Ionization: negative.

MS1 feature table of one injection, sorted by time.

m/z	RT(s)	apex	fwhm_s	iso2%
102.943	736	9.8e0	10	-
593.162	737	6.1e0	11	-
161.892	738	1.5e1	10	-
176.868	739	1.1e1	7	-
323.865	741	3.0e0	9	-
262.824	742	5.1e0	8	-
142.891	743	8.1e0	6	-
127.928	743	6.1e0	14	-
184.891	744	6.1e0	7	-
344.856	745	1.3e1	10	-
176.857	745	8.1e0	6	-
190.888	746	1.1e1	10	-
125.928	746	7.1e0	13	-
161.890	747	1.7e1	10	-
178.895	747	5.1e0	7	-
102.934	748	1.1e1	9	-
165.042	749	1.1e1	6	-
142.897	749	1.0e1	4	-
260.816	749	6.1e0	7	-
240.875	752	6.1e0	10	-
134.896	753	4.1e0	6	-
314.788	754	3.0e0	8	-
270.867	755	9.1e0	34	-
118.921	757	6.1e0	11	-
418.795	760	6.1e0	6	-
146.930	761	1.5e1	6	-
176.858	761	9.1e0	9	-
299.263	761	8.1e0	7	-
174.864	762	1.6e1	23	-
190.891	762	5.1e0	12	-
188.887	764	5.1e0	6	-
187.940	766	5.1e0	13	-
164.893	767	1.7e1	24	-
637.138	769	7.1e0	13	-
176.860	771	6.1e0	9	-
125.929	773	9.1e0	10	-
142.891	774	7.1e0	10	-
368.987	774	5.1e0	10	-
144.925	775	1.8e1	17	-
164.891	775	1.5e1	6	-
158.894	776	1.6e1	15	-
114.934	776	1.0e1	10	-
300.264	776	4.1e0	5	-
137.007	777	1.0e1	17	-
172.959	777	6.1e0	14	-
256.824	777	5.1e0	10	-
199.855	778	9.1e0	7	-
143.900	778	8.1e0	7	-
265.153	778	6.1e0	21	-
145.897	781	7.8e0	12	-
309.174	782	1.1e1	10	-
146.928	783	1.1e1	8	-
127.930	784	6.1e0	12	-
240.872	784	4.1e0	9	-
593.162	786	8.1e0	11	-
342.855	787	1.3e1	24	-
1444.217	787	3.0e0	6	-
146.899	788	1.3e1	11	-
102.934	789	1.2e1	7	-
191.852	789	4.1e0	6	-
192.935	790	5.1e0	10	-
163.908	790	4.1e0	9	-
104.928	791	5.1e0	15	-
161.892	792	1.6e1	3	-
144.898	794	1.5e1	10	-
265.154	794	5.1e0	8	-
519.962	795	6.1e0	5	-
189.856	796	8.1e0	13	-
125.925	796	7.1e0	12	-
158.894	797	1.4e1	9	-
172.957	797	3.0e0	6	-
161.887	799	1.1e1	8	-
137.011	800	1.6e1	12	-
311.171	800	1.4e1	8	-
101.934	801	8.4e0	8	-
164.896	802	1.2e1	16	-
140.900	802	6.1e0	23	-
143.898	803	8.1e0	4	-
129.935	803	4.2e0	7	-
178.844	804	4.1e0	7	-
297.240	805	1.1e1	5	-
127.930	805	8.1e0	14	-
174.869	806	1.4e1	10	-
113.927	806	7.6e0	15	-
137.008	808	1.6e1	11	-
125.930	810	8.1e0	10	-
342.853	811	1.4e1	11	-
418.790	811	7.1e0	11	-
182.986	811	5.1e0	7	-
340.854	814	1.2e1	7	-
637.149	815	7.1e0	5	-
114.935	816	1.3e1	19	-
101.934	816	9.1e0	11	-
309.169	817	1.3e1	7	-
113.925	821	8.8e0	8	-
429.812	821	6.1e0	8	-
311.171	822	1.5e1	5	-
142.896	822	8.6e0	8	-
188.887	822	5.1e0	15	-
146.937	823	8.1e0	10	-
